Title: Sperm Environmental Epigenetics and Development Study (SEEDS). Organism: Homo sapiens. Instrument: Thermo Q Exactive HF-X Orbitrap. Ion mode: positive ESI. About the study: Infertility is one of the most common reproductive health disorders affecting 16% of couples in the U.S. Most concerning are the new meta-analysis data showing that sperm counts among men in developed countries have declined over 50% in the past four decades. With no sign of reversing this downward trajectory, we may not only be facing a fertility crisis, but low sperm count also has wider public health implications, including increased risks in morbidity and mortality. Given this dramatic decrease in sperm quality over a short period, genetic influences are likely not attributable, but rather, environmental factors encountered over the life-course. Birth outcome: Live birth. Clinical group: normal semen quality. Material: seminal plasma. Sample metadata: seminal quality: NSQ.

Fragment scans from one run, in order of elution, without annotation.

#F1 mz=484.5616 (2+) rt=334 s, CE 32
mass/charge:
110.0716,84.0808,70.0654,129.1028,72.0812,84.0445,475.2186,86.0966,462.2285,88.0398,235.0832,263.0760,130.0665,219.0912
rel_int:
100,44,42,35,33,31,30,30,23,23,17,17,17,14

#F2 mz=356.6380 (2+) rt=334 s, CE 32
mass/charge:
110.0713,159.0917,130.0656,188.0706,113.0705,253.0939,333.0833,348.1239,305.0903,70.0650,287.0759,303.6019,236.0672,88.0394
rel_int:
100,68,45,38,26,21,21,15,15,15,13,13,12,12

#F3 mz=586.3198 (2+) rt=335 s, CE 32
mass/charge:
586.3203,129.1023,84.0808,110.0716,234.1094,147.0762,186.1245,583.3068,84.0445,490.2630,240.1344,86.0967,102.0553,130.0510
rel_int:
100,73,24,13,11,11,11,10,10,10,9,8,7,7

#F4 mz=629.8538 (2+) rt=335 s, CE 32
mass/charge:
110.0716,201.1227,129.1022,126.0552,144.0650,629.8449,243.1347,186.0780,138.0555,197.1296,766.7375,101.0706,772.4167,132.1012
rel_int:
100,69,68,44,41,31,30,29,29,25,24,22,19,19

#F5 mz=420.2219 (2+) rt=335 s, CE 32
mass/charge:
110.0713,129.1024,84.0444,130.0666,86.0966,72.0811,84.0811,414.2336,170.0600,132.1036,209.1396,102.0549,251.1525,101.0711
rel_int:
100,44,41,40,35,32,19,17,17,14,13,13,12,12

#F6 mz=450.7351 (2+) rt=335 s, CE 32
mass/charge:
406.2591,237.1605,322.2026,84.0809,110.0715,500.2405,315.1941,88.0395,388.2518,444.8885,87.0556,444.5530,500.7344,223.1462
rel_int:
100,19,16,15,15,10,8,8,8,8,7,7,7,6

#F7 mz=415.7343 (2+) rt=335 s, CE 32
mass/charge:
86.0965,360.2243,72.0809,261.1558,129.1023,84.0445,459.2932,147.1131,354.1669,102.0550,185.1652,231.0977,241.0819,84.0808
rel_int:
100,78,67,61,54,45,34,30,28,25,23,22,21,21

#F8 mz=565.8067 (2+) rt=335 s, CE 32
mass/charge:
129.1023,543.8112,521.7986,544.3135,84.0808,522.2985,186.1242,110.0719,84.0445,147.0767,234.1082,490.2626,589.3315,185.0924
rel_int:
100,96,65,49,38,28,25,20,20,19,18,17,16,13

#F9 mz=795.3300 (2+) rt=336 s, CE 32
mass/charge:
110.0713,789.3828,1071.5114,242.1510,1071.0175,129.1031,131.1183,786.3232,692.3643,789.0638,231.0993,1072.0148,203.1034,789.7117
rel_int:
100,49,48,48,42,40,39,34,31,29,28,28,27,26

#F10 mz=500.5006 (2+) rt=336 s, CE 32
mass/charge:
70.0653,110.0716,86.0965,84.0445,84.0809,129.1022,101.0709,136.0756,214.1548,185.1643,72.0810,197.1292,369.2616,120.0814
rel_int:
100,79,67,63,40,37,37,23,23,20,20,19,19,18

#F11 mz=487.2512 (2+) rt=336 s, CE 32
mass/charge:
186.1239,760.3879,72.0809,214.1195,661.3062,532.2678,761.3800,169.0982,141.1029,127.0874,88.0396,229.1208,313.1889,448.6553
rel_int:
100,53,37,32,23,22,19,17,16,12,10,8,6,6

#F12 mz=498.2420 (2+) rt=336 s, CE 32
mass/charge:
72.0809,86.0965,84.0445,110.0716,185.1652,129.1022,102.0550,498.2423,101.0710,84.0809,130.0503,147.0765,524.5989,564.0305
rel_int:
100,84,53,41,39,33,31,28,21,21,20,18,17,15

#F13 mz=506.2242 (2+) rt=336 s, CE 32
mass/charge:
110.0714,86.0964,84.0447,129.1026,84.0807,72.0809,347.1679,70.0652,637.8448,201.1235,368.1783,494.9183,88.0393,706.8580
rel_int:
100,50,47,46,43,43,41,36,31,30,25,22,21,20

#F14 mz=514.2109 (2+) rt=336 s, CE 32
mass/charge:
110.0714,86.0964,385.2203,72.0809,183.1130,84.0445,111.0750,470.8859,209.1370,287.1351,112.0868,84.0806,129.1019,158.0923
rel_int:
100,34,32,29,27,17,15,13,13,11,11,10,10,10

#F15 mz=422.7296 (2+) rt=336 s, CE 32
mass/charge:
186.1238,631.3413,72.0809,214.1185,403.2302,532.2734,169.0973,141.1023,88.0394,127.0867,632.3460,201.1231,229.1185,287.1341
rel_int:
100,50,49,28,22,21,19,19,15,13,12,9,9,8

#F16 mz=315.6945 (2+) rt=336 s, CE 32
mass/charge:
129.1023,86.0964,306.6891,197.1279,196.1447,240.1344,84.0808,84.0445,260.1957,129.0682,132.1021,102.0548,307.1888,224.1388
rel_int:
100,94,72,67,42,42,38,35,24,22,22,21,21,19

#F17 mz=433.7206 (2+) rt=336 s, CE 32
mass/charge:
433.7206,369.1994,186.1238,72.0809,214.1184,369.7001,844.4557,201.1231,425.2078,715.4101,403.2296,274.1876,287.1353,70.0651
rel_int:
100,20,12,6,6,6,4,3,3,3,2,2,2,2

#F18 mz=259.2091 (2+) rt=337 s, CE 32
mass/charge:
250.6959,85.0284,200.0998,86.0319,112.1121,251.1983,84.0810,389.2824,58.0653,199.0966,97.0651,213.1612,98.0680,98.0958
rel_int:
100,98,59,49,35,29,24,21,20,17,11,10,9,8

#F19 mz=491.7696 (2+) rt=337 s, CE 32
mass/charge:
201.1234,491.7692,110.0713,86.0964,129.1023,229.1178,266.1624,319.1966,432.2395,87.0554,88.0393,84.0808,456.2555,377.7149
rel_int:
100,72,60,34,21,18,16,12,11,11,10,10,9,9

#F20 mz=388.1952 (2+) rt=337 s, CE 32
mass/charge:
129.1023,86.0964,84.0808,175.0719,132.1025,490.2899,260.1957,84.0448,129.0681,131.0820,240.1339,358.1355,110.0714,364.6766
rel_int:
100,55,48,37,26,25,24,21,21,20,17,17,14,13

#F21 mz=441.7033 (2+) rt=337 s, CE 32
mass/charge:
441.7032,347.1657,377.1817,368.1766,347.6634,338.6533,377.6828,368.6739,72.0809,186.1238,433.1932,226.5943,339.1497,70.0652
rel_int:
100,73,72,41,28,19,18,18,12,11,11,10,9,8

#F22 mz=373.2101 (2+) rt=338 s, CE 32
mass/charge:
110.0722,84.0806,432.7739,343.6957,120.5655,614.4966
rel_int:
100,30,30,27,20,19

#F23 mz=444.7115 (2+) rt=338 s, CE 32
mass/charge:
444.7107,380.1899,110.0714,434.7058,371.1837,87.0556,380.6919,436.2085,72.0811,677.3557,426.6754,435.6908,88.0394,719.3769
rel_int:
100,34,16,14,13,11,10,10,10,9,7,7,7,6

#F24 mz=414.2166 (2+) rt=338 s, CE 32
mass/charge:
72.0809,88.0394,370.6999,187.1075,532.2717,403.2288,168.1133,371.2008,514.2637,209.1288,186.1238,169.0961,595.3218,141.1022
rel_int:
100,65,61,47,33,29,26,21,21,18,18,17,16,15

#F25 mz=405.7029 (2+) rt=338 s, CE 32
mass/charge:
405.7040,279.1342,532.2743,72.0808,403.2309,251.1393,341.1843,261.1238,152.0704,205.1325,197.0922,274.1875,70.0653,287.1374
rel_int:
100,55,35,29,26,24,21,15,13,12,12,11,9,8

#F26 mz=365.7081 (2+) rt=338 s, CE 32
mass/charge:
72.0809,171.1494,532.2718,70.0653,403.2299,199.1447,631.3411,233.1284,501.1997,183.1131,533.2708,201.1243,287.1351,55.0547
rel_int:
100,51,39,29,21,19,12,10,8,7,7,7,6,6

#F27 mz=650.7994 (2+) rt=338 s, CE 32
mass/charge:
650.8000,201.1235,110.0714,536.7439,479.2307,593.2858,641.7949,253.0934,421.7167,590.3416,537.2450,642.2909,705.3676,462.2461
rel_int:
100,36,25,17,13,12,11,10,10,9,8,8,7,6

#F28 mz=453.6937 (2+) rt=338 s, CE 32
mass/charge:
435.6830,87.0554,72.0810,201.1231,110.0712,453.6942,86.0964,426.6756,436.1859,186.1235,84.0810,70.0651,408.2739,371.1604
rel_int:
100,83,61,53,52,47,38,35,35,31,28,27,26,25

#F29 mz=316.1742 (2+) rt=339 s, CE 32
mass/charge:
72.0809,116.0707,173.1291,86.0965,403.2291,201.1231,532.2684,129.1023,306.6886,84.0810,197.1288,84.0445,196.1449,102.0551
rel_int:
100,98,59,49,45,41,31,28,22,18,15,15,13,11

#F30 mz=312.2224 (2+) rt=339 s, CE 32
mass/charge:
299.0612,129.1393,112.1124,303.2171,294.2105,186.1244,214.1179,84.0812,203.2241,281.0523,157.1509,72.0811,299.1330,272.2188
rel_int:
100,26,25,24,20,20,19,19,19,18,14,12,10,9

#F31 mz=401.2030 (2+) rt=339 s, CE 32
mass/charge:
110.0717,72.0809,187.1073,493.2399,188.1109,129.1023,70.0653,84.0447,201.1254,440.7224,484.2374,70.0287,426.7165,557.7966
rel_int:
100,87,76,27,19,18,17,15,15,14,14,13,13,12

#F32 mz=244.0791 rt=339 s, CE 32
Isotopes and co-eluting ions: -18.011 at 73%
mass/charge:
244.0773,226.0684,229.9314,181.9164,85.0287,100.1137
rel_int:
100,13,13,8,5,5

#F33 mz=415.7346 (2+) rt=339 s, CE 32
mass/charge:
110.0712,129.1025,72.0808,84.0806,86.0966,88.0392,214.0824,455.2581,201.1229,227.1405,302.8147,70.0651,363.1750,123.7630
rel_int:
100,95,77,50,47,45,29,27,25,25,24,23,22,18

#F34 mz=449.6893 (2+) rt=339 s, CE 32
mass/charge:
449.6906,72.0809,397.6833,110.0714,385.1683,88.0392,438.5585,201.1249,84.0805,440.6804,405.6578,70.0651,186.1232,376.1629
rel_int:
100,54,46,41,34,30,26,24,24,23,23,22,22,20

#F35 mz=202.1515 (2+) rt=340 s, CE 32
mass/charge:
72.0807,144.1100,158.1075,137.1019,193.1458,55.0545,331.2357,189.0010,314.2107,174.0507,184.1426,302.7979,160.0144,84.9601
rel_int:
100,71,51,44,44,40,39,33,32,25,24,24,20,19

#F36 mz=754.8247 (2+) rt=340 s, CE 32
mass/charge:
754.8259,110.0714,740.3400,740.0059,725.6622,725.3307,740.6703,129.1026,136.0747,930.4198,141.0660,182.0824,643.2925,263.1386
rel_int:
100,93,48,43,38,32,25,24,17,13,12,11,11,11

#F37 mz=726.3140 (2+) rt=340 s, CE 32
mass/charge:
726.3182,110.0715,129.1024,673.7922,1032.4214,187.0713,256.1449,633.2792,674.2932,661.2731,961.3848,606.2739,717.3198,791.3516
rel_int:
100,30,29,9,7,7,6,6,6,5,5,4,4,4

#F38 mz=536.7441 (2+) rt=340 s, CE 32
mass/charge:
536.7448,110.0714,421.7169,253.0935,705.3649,527.7415,84.0807,590.3434,528.2366,479.2347,129.1022,472.6955,422.2208,462.2372
rel_int:
100,68,23,15,12,12,12,11,10,10,9,9,8,8

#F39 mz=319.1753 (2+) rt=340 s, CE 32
mass/charge:
85.0284,157.0862,158.0894,260.1207,176.0999,175.0963,86.0320,139.0747,140.0791,60.0810,83.0856,259.1190,111.0807,112.0840
rel_int:
100,83,76,58,55,48,33,29,28,25,24,18,18,16

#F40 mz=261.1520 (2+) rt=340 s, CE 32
mass/charge:
132.1019,238.1485,86.0966,177.6311,244.1183,198.1107,238.6501,130.0491,84.0435,252.2038,200.6347,84.0803,229.1423,112.1117
rel_int:
100,96,83,40,26,25,23,23,22,19,16,14,13,12

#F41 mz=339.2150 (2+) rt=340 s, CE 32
mass/charge:
196.1449,224.1396,84.0806,72.0803,84.0444,220.8885,110.0709,257.1875,288.7081,545.6582,301.8047,325.0702
rel_int:
100,50,41,25,25,24,23,22,21,21,17,16

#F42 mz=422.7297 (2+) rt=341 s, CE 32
mass/charge:
186.1246,351.2327,72.0809,631.3329,403.2332,110.0716,120.0808,169.0971,214.1174,532.2726,405.2817,127.0871,287.1340,236.0730
rel_int:
100,65,56,38,36,31,23,23,22,21,18,18,17,17

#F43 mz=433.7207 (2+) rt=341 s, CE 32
mass/charge:
201.1235,536.7452,110.0714,86.0965,156.1019,421.7174,433.7203,141.1031,88.0392,527.7299,253.0931,472.6963,84.0809,590.3333
rel_int:
100,67,55,37,16,15,14,14,14,12,11,10,10,9

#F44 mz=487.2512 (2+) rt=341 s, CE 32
mass/charge:
186.1239,760.3848,72.0809,214.1183,661.3129,141.1027,169.0975,532.2744,127.0870,88.0394,761.3781,84.0444,110.0716,201.1239
rel_int:
100,51,43,32,21,19,17,17,15,14,13,13,12,11

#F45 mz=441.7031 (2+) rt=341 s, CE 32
mass/charge:
86.0964,110.0710,70.0655,84.0806,187.1438,129.1030,84.0444,347.1671,101.0715,441.6992,72.0813,69.0700,86.2166,68.8463
rel_int:
100,52,41,35,32,27,24,17,16,16,16,14,12,10

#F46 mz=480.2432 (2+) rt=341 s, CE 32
mass/charge:
186.1238,72.0808,532.2730,214.1185,746.3688,169.0972,141.1023,647.2999,127.0867,88.0394,239.1504,747.3710,187.1084,533.2759
rel_int:
100,46,33,32,28,19,19,14,14,12,8,7,7,6

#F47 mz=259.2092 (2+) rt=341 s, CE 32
mass/charge:
250.6966,85.0286,259.2125,112.1122,251.1979,277.0862,142.0181,389.2823,84.0808,86.0320,58.0654,192.0329,200.1011,213.1620
rel_int:
100,71,56,39,28,24,24,23,23,23,23,22,19,12

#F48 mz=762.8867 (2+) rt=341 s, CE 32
mass/charge:
762.8876,599.2787,110.0720,1197.5652,599.7749,655.8151,197.1289,138.0557,310.2148,215.1399,187.1453,129.1031,747.9855,1198.5509
rel_int:
100,68,35,31,20,17,17,16,15,13,12,12,10,10

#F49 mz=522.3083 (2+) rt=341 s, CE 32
mass/charge:
84.0445,110.0715,129.1024,239.1506,86.0965,256.1768,369.2608,101.0710,84.0809,136.0756,535.3367,702.8442,681.4019,553.3478
rel_int:
100,99,90,87,67,62,62,62,50,35,30,29,26,26

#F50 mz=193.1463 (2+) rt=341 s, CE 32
mass/charge:
161.0122,84.9597,132.9575,179.0222,160.9526,133.0178,116.9619,72.9373,178.9639,90.9482,146.9676,164.9818,150.9687,147.9660
rel_int:
100,90,56,46,33,31,28,27,27,22,21,19,18,14

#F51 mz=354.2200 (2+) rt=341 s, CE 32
mass/charge:
279.1889,345.2158,84.0808,257.1932,265.1928,110.0719,72.0808,70.0650,287.7007,345.7126,279.6920,222.1558,86.1070,208.0075
rel_int:
100,62,51,40,34,33,32,26,26,20,19,19,18,16

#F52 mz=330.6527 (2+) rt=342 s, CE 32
mass/charge:
116.0701,187.1430,110.0711,84.0448,72.0812,215.1411,84.0810,70.0654,315.8878,301.1314,173.3462
rel_int:
100,81,52,50,48,23,18,15,13,12,10

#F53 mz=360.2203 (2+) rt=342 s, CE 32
mass/charge:
110.0714,360.2244,84.0805,70.0651,351.2148,278.1804,286.6970,300.6911,256.1819,645.7298,81.2200,152.1238,67.0469
rel_int:
100,94,32,29,28,20,16,15,13,12,11,11,11

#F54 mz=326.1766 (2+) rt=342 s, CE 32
mass/charge:
110.0718,84.0443,326.1718,70.0653,187.1079,72.0812,152.0703,146.0453,84.0808,116.2367,392.5833,158.9918,142.3688,144.1445
rel_int:
100,61,55,55,41,26,22,20,20,19,18,18,18,16

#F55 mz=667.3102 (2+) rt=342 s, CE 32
mass/charge:
110.0717,129.1023,627.0008,837.9655,227.1386,838.4473,274.0917,185.1645,558.9707,626.6611,658.3182,658.8126,126.0550,186.0763
rel_int:
100,45,25,25,22,22,22,19,18,18,18,17,17,15

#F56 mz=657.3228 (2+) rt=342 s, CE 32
mass/charge:
185.1649,798.7363,804.4070,798.3994,110.0715,804.7449,761.7227,213.1593,799.0699,101.0710,762.0547,102.0551,140.0702,231.0971
rel_int:
100,52,48,42,39,39,35,34,31,28,26,21,20,20

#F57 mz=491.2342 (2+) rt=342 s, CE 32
mass/charge:
491.2343,426.7138,186.1239,532.2734,72.0809,450.1985,427.2139,214.1182,482.7216,378.2099,959.4890,362.1912,239.1494,169.0974
rel_int:
100,10,10,6,6,4,4,4,4,2,2,2,2,2

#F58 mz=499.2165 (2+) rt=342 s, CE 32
mass/charge:
499.2173,340.1581,361.1688,434.6960,186.1240,490.7078,361.6685,331.6450,490.2122,340.6586,370.1748,72.0809,425.6902,435.1968
rel_int:
100,43,39,23,15,14,14,14,14,12,11,10,9,8

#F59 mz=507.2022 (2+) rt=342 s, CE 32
mass/charge:
507.2022,455.1971,186.1240,72.0810,433.6758,455.6973,433.2031,369.1560,214.1184,498.1959,141.1021,482.1397,581.2067,498.6920
rel_int:
100,99,98,74,50,48,43,43,39,32,25,24,24,23

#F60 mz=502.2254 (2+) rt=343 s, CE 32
mass/charge:
502.2245,484.1917,437.7033,493.2136,493.7158,484.6901,450.1936,72.0809,428.6983,87.0552,186.1232,475.1866,364.1758,663.3472
rel_int:
100,18,15,14,11,9,9,9,8,8,7,7,6,6

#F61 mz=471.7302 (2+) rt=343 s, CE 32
mass/charge:
72.0809,187.1077,428.2142,88.0395,186.1239,532.2730,169.0966,471.7331,168.1131,647.3005,728.3578,215.1024,141.1023,127.0868
rel_int:
100,62,54,41,32,32,24,23,22,21,19,18,16,16

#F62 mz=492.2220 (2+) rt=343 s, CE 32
mass/charge:
427.2145,186.1239,72.0809,483.2203,533.2767,214.1190,532.2751,483.7196,960.4855,427.7109,450.2012,451.2010,187.1305,169.0983
rel_int:
100,98,75,50,38,36,29,28,26,26,26,24,24,22

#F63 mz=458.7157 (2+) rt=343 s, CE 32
mass/charge:
110.0715,201.1236,70.0650,86.0962,84.0806,572.2643,129.1040,84.0445,88.0395,141.1022,72.0807,440.1893,156.1024,136.0767
rel_int:
100,94,50,48,36,28,23,22,19,18,18,15,15,15

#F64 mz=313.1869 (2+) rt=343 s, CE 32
mass/charge:
186.1239,313.1879,214.1187,299.0614,254.1497,127.0868,72.0809,296.1603,295.1749,169.0978,208.1443,141.1026,281.0516,91.0546
rel_int:
100,71,61,51,50,38,34,21,17,17,15,12,12,10

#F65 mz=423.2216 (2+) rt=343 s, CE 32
mass/charge:
72.0809,171.1492,647.3000,532.2728,199.1443,70.0653,186.1236,187.1068,648.2977,746.3701,239.1519,110.0719,403.2305,115.0869
rel_int:
100,67,41,27,19,12,11,10,9,7,5,5,5,5

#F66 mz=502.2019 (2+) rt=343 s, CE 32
mass/charge:
484.1913,437.7050,72.0809,493.2112,493.7118,450.1954,484.6933,428.6997,475.1888,87.0557,186.1239,84.0443,110.0715,364.1784
rel_int:
100,86,82,71,51,46,45,45,42,42,38,37,34,34

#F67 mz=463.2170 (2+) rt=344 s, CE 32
mass/charge:
463.2143,251.1390,72.0809,279.1347,647.2966,532.2698,152.0705,197.0927,398.6954,84.0447,70.0652,110.0717,394.1596,433.2033
rel_int:
100,22,22,18,16,14,10,9,9,7,7,7,6,6

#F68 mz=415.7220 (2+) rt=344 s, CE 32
mass/charge:
186.1239,403.2303,72.0809,617.3257,214.1189,169.0975,141.1023,518.2589,274.1871,127.0864,88.0393,287.1346,239.1498,398.6967
rel_int:
100,52,41,36,22,19,18,18,17,15,11,9,8,8

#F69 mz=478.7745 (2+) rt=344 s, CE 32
mass/charge:
478.7740,129.1024,84.0808,204.1344,275.1721,130.0864,147.1134,374.2387,240.1338,102.0553,583.3105,186.1240,110.0714,84.0440
rel_int:
100,46,32,13,12,12,9,7,6,6,6,5,5,4

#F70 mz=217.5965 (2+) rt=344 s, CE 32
mass/charge:
120.0809,110.0714,287.1173,104.0529,202.9631,103.0543,239.1141,56.0499,285.1339,203.0162,269.1093,99.0804,186.9690,138.0673
rel_int:
100,65,22,16,12,11,10,10,9,9,8,7,7,7

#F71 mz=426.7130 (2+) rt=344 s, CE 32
mass/charge:
426.7129,362.1917,186.1236,403.2307,274.1880,110.0715,72.0808,450.2004,362.6945,214.1190,88.0397,418.1992,830.4207,414.2158
rel_int:
100,17,9,9,8,7,6,6,5,4,3,3,3,2

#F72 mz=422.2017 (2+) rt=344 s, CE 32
mass/charge:
70.0653,229.1550,70.0287,615.2497,186.1223,110.0723,598.2243,72.0809,185.0565,348.1427,87.0552,86.0968,631.3433,399.1980
rel_int:
100,36,26,22,13,13,10,10,8,8,7,7,7,7

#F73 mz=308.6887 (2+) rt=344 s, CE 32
mass/charge:
308.6887,110.0714,479.3112,299.6835,434.2899,300.1847,156.0773,480.3151,461.3009,433.3061,83.0607,93.0452,350.2312,285.6866
rel_int:
100,87,28,23,13,8,8,6,5,5,4,4,4,3

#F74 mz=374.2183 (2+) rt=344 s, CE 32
mass/charge:
374.2192,72.0809,110.0716,532.2691,187.1089,84.0441,148.0609,647.2875,84.0808,286.6917,215.5642,365.2138,255.1803,130.0504
rel_int:
100,99,93,26,23,21,16,16,13,12,11,10,9,8

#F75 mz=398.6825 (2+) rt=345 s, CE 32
mass/charge:
72.0810,84.0447,334.1735,110.0710,251.1386,147.0761,403.2308,152.0714,518.2572,130.0503,279.1340,136.0874,70.0652,164.0834
rel_int:
100,79,76,64,63,60,55,55,48,48,45,43,37,35

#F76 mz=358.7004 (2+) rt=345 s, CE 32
mass/charge:
72.0810,116.0708,171.1481,187.1083,403.2298,518.2556,336.1932,182.0827,274.1874,110.0716,198.1324,70.0658,502.2975,117.0743
rel_int:
100,54,45,38,28,28,25,18,18,17,14,13,12,11

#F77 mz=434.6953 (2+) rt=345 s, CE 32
mass/charge:
434.6954,110.0715,370.1741,201.1236,142.0476,340.1592,290.0850,285.1354,70.0651,86.0964,361.1703,129.1022,158.0435,84.0805
rel_int:
100,76,61,58,51,45,45,39,36,36,32,31,24,22

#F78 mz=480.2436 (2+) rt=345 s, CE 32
mass/charge:
186.1241,746.3694,72.0808,532.2748,214.1187,647.2934,141.1015,127.0858,169.0980,88.0389,239.1534,82.9258,170.2613,95.2440
rel_int:
100,45,43,41,31,20,16,14,12,8,7,7,7,6

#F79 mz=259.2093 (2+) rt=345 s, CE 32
mass/charge:
250.6964,85.0285,86.0315,200.1010,112.1123,251.1997,218.8689,84.0806,58.0656,389.2751,127.0506,213.1601,164.9003,199.0968
rel_int:
100,90,47,40,31,27,23,23,22,16,14,13,13,13

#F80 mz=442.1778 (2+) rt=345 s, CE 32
mass/charge:
72.0810,213.0867,101.0708,230.1128,212.1029,110.0712,185.1649,86.0965,84.0805,390.6737,341.2165,186.1248,213.1591,201.1236
rel_int:
100,87,80,77,75,69,61,57,34,33,31,28,28,27

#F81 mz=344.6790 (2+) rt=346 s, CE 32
mass/charge:
129.1023,86.0965,154.0500,84.0811,240.1341,84.0444,132.1014,318.1569,237.0852,327.1616,219.0761,304.1570,260.1970,371.2285
rel_int:
100,86,44,44,36,35,27,21,21,18,16,16,15,15

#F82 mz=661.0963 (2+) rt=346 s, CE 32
mass/charge:
185.1650,110.0717,213.1597,101.0710,792.3885,147.0768,140.0702,786.7178,102.0548,130.0501,129.1021,231.0966,798.3960,792.7255
rel_int:
100,58,35,33,29,22,21,21,20,20,20,19,18,17

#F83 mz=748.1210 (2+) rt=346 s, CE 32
mass/charge:
110.0717,201.1234,274.0913,186.0755,129.1024,126.0553,846.4495,144.0654,138.0545,533.2751,132.1019,204.0862,846.1031,121.0285
rel_int:
100,83,53,51,51,50,47,46,41,34,31,29,28,27

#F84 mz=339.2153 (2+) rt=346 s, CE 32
mass/charge:
279.1885,196.1443,84.0809,224.1409,279.6902,336.2560,257.1933,110.0715,256.1942,72.0812,287.6997,61.4396,265.1953,302.8090
rel_int:
100,94,71,49,36,33,30,29,19,17,17,16,16,16

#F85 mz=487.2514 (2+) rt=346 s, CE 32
mass/charge:
186.1244,760.3840,86.0967,72.0810,214.1184,661.3218,129.1026,169.0970,532.2833,84.0446,84.0814,565.8203,102.0562,141.1046
rel_int:
100,57,57,54,37,23,21,19,19,18,18,15,15,14

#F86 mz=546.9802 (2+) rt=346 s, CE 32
mass/charge:
86.0965,110.0714,84.0443,129.1023,84.0805,185.1651,101.0710,102.0549,532.5792,147.0762,656.7748,541.2520,570.0392,187.1435
rel_int:
100,51,31,29,24,24,14,14,12,12,10,10,9,9

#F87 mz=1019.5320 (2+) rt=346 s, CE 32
mass/charge:
855.9230,966.9985,856.4384,197.1306,215.1395,187.1446,1011.0101,1010.5105,1011.4991,216.0965,967.5029,1710.7787,794.8754,803.3827
rel_int:
100,60,56,54,50,41,35,32,32,30,29,28,27,27

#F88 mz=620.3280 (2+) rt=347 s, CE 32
mass/charge:
110.0717,86.0966,185.1652,751.0371,129.1024,756.7131,714.0224,101.0711,102.0551,757.0477,714.3629,751.3750,750.7057,213.1594
rel_int:
100,97,66,66,54,40,38,37,33,32,31,29,26,26

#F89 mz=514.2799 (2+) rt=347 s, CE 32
mass/charge:
72.0809,86.0965,84.0445,110.0716,130.0501,185.1649,101.0711,102.0553,129.1023,84.0809,147.0763,533.2774,239.1516,213.1603
rel_int:
100,70,56,38,26,26,23,22,19,18,16,12,11,10

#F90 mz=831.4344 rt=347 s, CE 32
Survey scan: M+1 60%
mass/charge:
86.0969,72.0811,110.0723,129.1022,70.0658,242.1559,302.8107,658.9254,84.0447,157.9778
rel_int:
100,72,69,64,57,42,40,40,37,35

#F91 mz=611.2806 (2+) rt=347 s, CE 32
mass/charge:
129.1026,110.0715,86.0965,601.8171,602.3030,130.1063,686.9744,101.0712,226.1188,147.0777,102.0550,687.3034,544.2941,606.5451
rel_int:
100,65,41,31,27,24,20,19,19,19,18,16,15,14
